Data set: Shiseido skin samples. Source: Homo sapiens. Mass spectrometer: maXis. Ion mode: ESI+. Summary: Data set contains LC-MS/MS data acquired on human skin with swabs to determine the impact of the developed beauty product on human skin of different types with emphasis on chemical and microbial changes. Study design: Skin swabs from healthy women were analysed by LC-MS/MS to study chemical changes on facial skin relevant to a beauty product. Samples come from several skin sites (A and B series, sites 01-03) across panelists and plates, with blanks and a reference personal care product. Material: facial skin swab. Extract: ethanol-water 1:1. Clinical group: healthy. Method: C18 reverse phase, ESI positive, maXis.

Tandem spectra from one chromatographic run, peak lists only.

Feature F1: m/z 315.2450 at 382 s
strong (>30%): 298.2389 223.2071 217.0950 205.1880
medium (5-30%): 313.1901 297.2388 251.0842 241.2194 206.1947 163.1643 156.8928 124.1201 121.0972 112.1167

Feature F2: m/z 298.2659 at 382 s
strong (>30%): 283.2659 280.2314 279.9044 279.2317 195.1185 183.1364 169.1562 141.1200 123.1217 91.0509
medium (5-30%): 293.1618 275.2546 263.2392 262.0627 243.1967 226.9541 184.8651 161.0592 149.1178 149.0136 129.0656

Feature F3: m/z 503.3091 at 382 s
strong (>30%): 501.2248 477.6661 472.8260 416.0402 403.2433 369.8687 362.6998 362.1943 359.6815 351.1997 312.8989 312.3715 309.3198 285.8509 266.8410 262.1302 241.1753 218.0967 185.1541 97.0963 93.0653 89.0590 85.0985
medium (5-30%): 473.2808 419.2149 406.0184 390.3518 121.0981

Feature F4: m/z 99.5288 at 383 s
strong (>30%): 97.0266 88.0211
medium (5-30%): 89.0204

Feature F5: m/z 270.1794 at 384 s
strong (>30%): 270.1833 214.1546
medium (5-30%): 266.8325 251.0166 215.1602 172.1093

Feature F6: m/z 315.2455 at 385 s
strong (>30%): 297.2400 223.2047 205.1937
medium (5-30%): 298.2442 264.1377 242.2201 241.2146 225.2122 224.2080 206.2005 189.1488 155.1456 149.1426 139.1438 135.1145 123.1159 122.0957 121.1016 111.0600 109.1004 103.0366 81.0686
weak (<5%): 259.2307 195.2017 171.1373 150.1340 113.0955 107.0812

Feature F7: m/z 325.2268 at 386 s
strong (>30%): 183.0775
medium (5-30%): 323.2527 323.1036 314.8440 309.2419 307.2628 303.1713 303.1046 297.1758 277.0934 247.2357 233.0713 221.0275 207.0578 184.0743 177.1702 171.0296 161.0653 141.1284 97.0993
weak (<5%): 308.9009 265.0898

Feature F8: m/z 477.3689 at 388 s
strong (>30%): 195.1209
medium (5-30%): 321.2068 196.1277 195.1676 146.0923 133.0860 107.0717 89.0617
weak (<5%): 465.2240 453.0652 443.2442 437.2455 331.1754 327.2888 301.1682 272.9107 216.1828 197.1291 189.0438 178.1127

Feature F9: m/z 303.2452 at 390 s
strong (>30%): 285.2408 211.2043
medium (5-30%): 286.2456 212.2090 95.0858 81.0708
weak (<5%): 111.1145 109.1038 85.1000

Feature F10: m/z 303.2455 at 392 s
strong (>30%): 285.2417 211.2058
medium (5-30%): 286.2428 229.2139 109.0998 95.0846 81.0706
weak (<5%): 301.1666 212.2087 113.1314

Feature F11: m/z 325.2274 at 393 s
strong (>30%): 325.2303 323.3397 321.0537 305.2451 282.8960 215.1213 182.9303 179.1639 176.0648 165.1277 157.0951 153.1278 147.0667
medium (5-30%): 323.2617 303.1832 287.2395 284.1653 283.1674 277.0973 276.8777 212.1142 161.0666

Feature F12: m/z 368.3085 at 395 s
strong (>30%): 322.3095 315.3527 112.1143
medium (5-30%): 366.2931 363.3046 352.8902 339.3798 323.3111 322.9207 321.1153 294.1015 268.9308 263.0729 233.0730 232.8786 211.2027 207.0362 198.9945 196.0837 194.1250 163.1532 123.1146 95.0738
weak (<5%): 250.9375 145.0936

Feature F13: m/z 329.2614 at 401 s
strong (>30%): 311.2572 237.2198 219.2099
medium (5-30%): 312.2593 255.2319 238.2244 220.2121 149.1303 137.1349 135.1151 123.1139 121.0997 109.0987 107.0855 103.0396 95.0843
weak (<5%): 83.0856 81.0715

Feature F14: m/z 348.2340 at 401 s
strong (>30%): 329.1964 311.1880 293.1757 237.2215
medium (5-30%): 331.2167 330.2640 329.2669 328.2980 322.6671 312.1928 311.3015 311.2598 309.1859 256.2305 255.2283 238.2407 237.0575 230.2087 230.1329 223.0474 220.2108 219.2155 149.0146 137.1325 123.1102 121.0901 112.0260 97.0622

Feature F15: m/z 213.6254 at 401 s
strong (>30%): 211.1249 202.1172 193.1176 167.0232 149.0133
medium (5-30%): 187.9924 184.1107 169.1546 164.9811 133.0877 116.9651 100.9937 95.0838

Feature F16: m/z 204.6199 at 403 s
strong (>30%): 193.1153 185.0366 167.0194 149.0103 130.9982
medium (5-30%): 153.1208 83.9353
weak (<5%): 190.0045

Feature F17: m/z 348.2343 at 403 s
strong (>30%): 311.2672 311.1833 307.1344 259.1232 237.2185 223.0413 220.2180 163.1499 111.0749
medium (5-30%): 333.0492 330.2812 330.1998 329.2672 329.1975 313.1363 312.2636 312.1964 310.1700 309.1256 302.2065 299.2568 299.1378 294.1773 293.1725 239.2175 219.2089 93.0944 93.0676

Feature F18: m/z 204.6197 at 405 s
strong (>30%): 193.1144 167.0214 149.0098 135.1160 131.0047
medium (5-30%): 202.1285 168.0220 118.9974 97.1039 83.0829

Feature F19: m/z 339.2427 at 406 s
strong (>30%): 337.1840 331.2330 319.2586 311.1815 309.1825 285.1809 281.1773 264.1055 255.2325 219.2093 215.0847 207.0767 203.1776 161.1266 97.0647 93.0689
medium (5-30%): 337.3566 333.2517 167.0387

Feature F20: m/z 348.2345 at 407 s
strong (>30%): 329.1980 311.1893 237.2204 223.0483 112.0287
medium (5-30%): 332.3257 326.2461 312.2617 294.1724 258.0884 255.2297 238.2204 227.2124 219.2183 209.0577 199.1737 185.1548 184.1298 181.1682 163.1552 137.1325 135.1131 127.1074 123.1482 117.0713 95.0808 94.0723 90.9779

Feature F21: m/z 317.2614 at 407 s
strong (>30%): 315.1855 299.2528 207.2090
medium (5-30%): 315.7578 313.1768 309.9216 307.1062 300.2613 300.0367 299.7184 298.1787 267.0206 261.2351 251.0805 245.1046 243.2316 226.2283 225.2131 197.2136 189.0763 177.0611 176.0679 145.0248 109.1005 95.0957

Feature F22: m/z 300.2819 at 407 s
strong (>30%): 293.1137 284.2649 283.2592 283.1797 282.2360 255.1543 253.2052 251.9300 238.1849 161.0680 127.1139 109.1004 95.0805
medium (5-30%): 101.0661

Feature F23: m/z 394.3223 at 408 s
strong (>30%): 348.3242 266.2465
medium (5-30%): 392.3256 359.1945 350.3264 349.3242 292.2654 268.1855 254.2478 254.1772 246.0776 237.2152 219.2078 158.1192 141.0910 114.0901 112.1106 95.0860
weak (<5%): 377.2373 376.3194 357.2892 278.2482 267.2465 189.0508 181.1631 163.1477 149.1257 97.0638

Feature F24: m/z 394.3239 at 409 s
strong (>30%): 348.3267
medium (5-30%): 392.3077 391.7558 377.1281 372.2542 357.3045 337.2014 313.3465 294.9608 286.2578 266.2467 265.2642 261.2189 255.2429 251.2189 225.0180 196.0902 194.1762 192.0648 191.0125 158.1164 153.1233 128.9604 112.1168
weak (<5%): 351.1354 318.1909

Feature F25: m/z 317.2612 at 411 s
strong (>30%): 299.2564 225.2196
medium (5-30%): 301.2643 300.2603 243.2266 226.2257 123.1146 111.1148 109.1003 95.0845
weak (<5%): 315.1803 81.0731

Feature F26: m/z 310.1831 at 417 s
strong (>30%): 310.1870 233.0708
medium (5-30%): 308.1989 305.1977 303.1976 303.1751 295.0973 285.1726 277.0956 275.7028 266.1957 259.0812 256.3097 256.2369 255.2296 213.1188 211.2025 205.0947 198.0831 182.0425 160.0568 157.1184 156.0240 153.0057 149.1351 139.0508 109.1063 101.0948

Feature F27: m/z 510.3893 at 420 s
strong (>30%): 255.2305
medium (5-30%): 494.3725 493.3716 256.2343
weak (<5%): 133.0837

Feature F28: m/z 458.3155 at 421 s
strong (>30%): 441.3031 412.3163 411.9186 322.2019 281.2443 251.0813 173.1303 165.0896 158.1176 123.1154 95.0879
medium (5-30%): 455.2859 452.3205 351.8753 334.1964 301.2225 258.1832 219.1390 177.0850 173.0966 158.0722 148.0839 147.0795 137.0622 123.0786 113.0966 109.1026 93.0725

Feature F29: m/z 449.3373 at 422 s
strong (>30%): 255.2314
medium (5-30%): 447.2980 387.2853 369.2992 349.1780 281.2441 269.2403 261.1354 256.2335 256.1164 233.0762 225.2114 219.2090 216.0600 177.1091 174.0752 171.1160 165.1539 163.1475 133.0793

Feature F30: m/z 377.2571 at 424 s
strong (>30%): 357.2751 356.7510 342.9790 331.2185 329.1352 311.2226 290.8954 230.9290 226.1017 225.2530 221.1536 189.1614 164.1429 109.1018
medium (5-30%): 375.2594 349.2110 331.3189 298.0413 220.9883

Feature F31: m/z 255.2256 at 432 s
strong (>30%): 237.2200 219.2105
medium (5-30%): 238.2234 231.0871 220.2132 213.1898 199.1694 195.1736 189.9971 181.1579 177.1638 171.1350 167.1398 163.1491 153.1290 149.1313 143.1056 139.1086 137.1297 135.1127 129.0910 127.1086 125.0948 123.1170 121.1010 111.0799 109.1012 93.0694

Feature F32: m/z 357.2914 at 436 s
strong (>30%): 339.2878 265.2498 247.2418
medium (5-30%): 340.2921 283.2639 266.2595 265.3179 163.1508 149.1298 121.1011 111.1215 111.0825 109.0984 107.0851 97.1036 95.0865 93.0686
weak (<5%): 341.2997 284.2665 227.0990 174.0764 157.1164 136.1131 123.1131

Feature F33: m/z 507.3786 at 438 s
strong (>30%): 283.2617 269.2462
medium (5-30%): 284.2660 270.2506 133.0836
weak (<5%): 309.2794 271.2513 177.1092

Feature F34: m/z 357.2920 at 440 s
strong (>30%): 339.2881 265.2510 247.2413
medium (5-30%): 340.2908 283.2613 266.2559 248.2414 149.1315 135.1160 121.1004 109.0993 95.0858
weak (<5%): 123.1169

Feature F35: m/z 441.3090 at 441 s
strong (>30%): 395.2399 357.2316 339.2218 321.2101
medium (5-30%): 439.3104 421.1781 419.2691 416.2632 414.2541 407.1485 398.1040 396.2434 396.1515 395.3164 394.1944 379.2885 358.2180 341.2418 340.2095 337.2370 333.2117 333.1785 311.2632 266.2493 187.1187 186.1832 177.1133 154.0284

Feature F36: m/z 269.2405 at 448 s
strong (>30%): 251.2370 233.2253 129.0869 125.0964
medium (5-30%): 234.2311 226.2523 199.1611 196.1848 191.1815 185.1520 181.1558 177.1622 175.1328 171.1449 167.2104 167.1421 163.1756 163.1500 157.1220 155.1818 153.1261 149.1328 135.1172 121.0968 111.0787 109.0994 95.0856 83.0811

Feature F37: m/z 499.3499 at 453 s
strong (>30%): 497.4903 497.3440 480.3860 441.2161 147.1149
medium (5-30%): 497.4295 497.2785 496.3771 494.5107 483.1014 480.2135 463.2487 381.1298 376.6847 367.2903 342.9109 311.3004 297.2790 273.1329 207.0505 145.0986 105.9283

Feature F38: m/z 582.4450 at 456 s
strong (>30%): 283.2619
medium (5-30%): 565.4267 284.2654
weak (<5%): 566.4343

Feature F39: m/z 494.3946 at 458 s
strong (>30%): 283.2622
medium (5-30%): 494.4016 478.3761 477.3773 284.2646

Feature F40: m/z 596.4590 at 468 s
strong (>30%): 579.4424 297.2771
medium (5-30%): 581.4523 580.4532 429.3704 311.2943 298.2780 133.0836
weak (<5%): 473.3867 299.2834 259.1130

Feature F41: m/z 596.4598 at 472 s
strong (>30%): 579.4453 311.2931 297.2782
medium (5-30%): 580.4550 312.2957 299.2878 298.2796

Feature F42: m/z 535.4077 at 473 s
strong (>30%): 311.2927 297.2764
medium (5-30%): 312.2979 311.3811 298.2835
weak (<5%): 535.4083 385.3423 186.1216 184.0779

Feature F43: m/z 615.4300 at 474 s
strong (>30%): 613.4279
medium (5-30%): 613.5074 372.2269 312.2906
weak (<5%): 528.9149 375.2908 336.2988 325.3234 311.2619 307.1039 89.0594

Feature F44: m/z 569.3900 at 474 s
strong (>30%): 567.8627 567.5333 567.4635 567.4124 567.3074 566.4683 551.4536 550.4322 549.4907 432.7812 411.3304 399.3413 383.2626 378.9867 359.1778 346.1375 312.3032 311.2906 310.2966 309.2748 287.1461 278.9690 269.8566 213.0067 175.1298 133.0840 115.0737 89.0569

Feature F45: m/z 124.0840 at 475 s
strong (>30%): 124.0854
medium (5-30%): 124.0356

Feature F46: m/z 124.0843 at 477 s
strong (>30%): 124.0865
medium (5-30%): 123.0899

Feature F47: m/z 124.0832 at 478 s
strong (>30%): 124.0868
medium (5-30%): 123.0936
weak (<5%): 124.0347

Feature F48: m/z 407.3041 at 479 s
strong (>30%): 405.2849 405.2044 403.2061 362.8204 311.8729

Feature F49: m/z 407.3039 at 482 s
strong (>30%): 351.9020 240.0830 163.1716
medium (5-30%): 328.9806

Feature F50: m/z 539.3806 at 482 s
strong (>30%): 537.4174 537.3510 447.7274 337.3102 327.1969 304.8374 302.8236 301.8361 283.2616 243.1207 222.1420 177.1117 81.0677
medium (5-30%): 532.8660 472.1060 388.9298 381.3681 371.0965

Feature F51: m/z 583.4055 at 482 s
strong (>30%): 581.8880 581.4644 581.0953 580.4268 568.5009 553.3130 527.4036 503.3745 432.3578 409.3798 341.2163 338.6736 295.3062 283.2598 188.9023 89.0588
medium (5-30%): 575.7884 567.0250 531.4702 511.3336
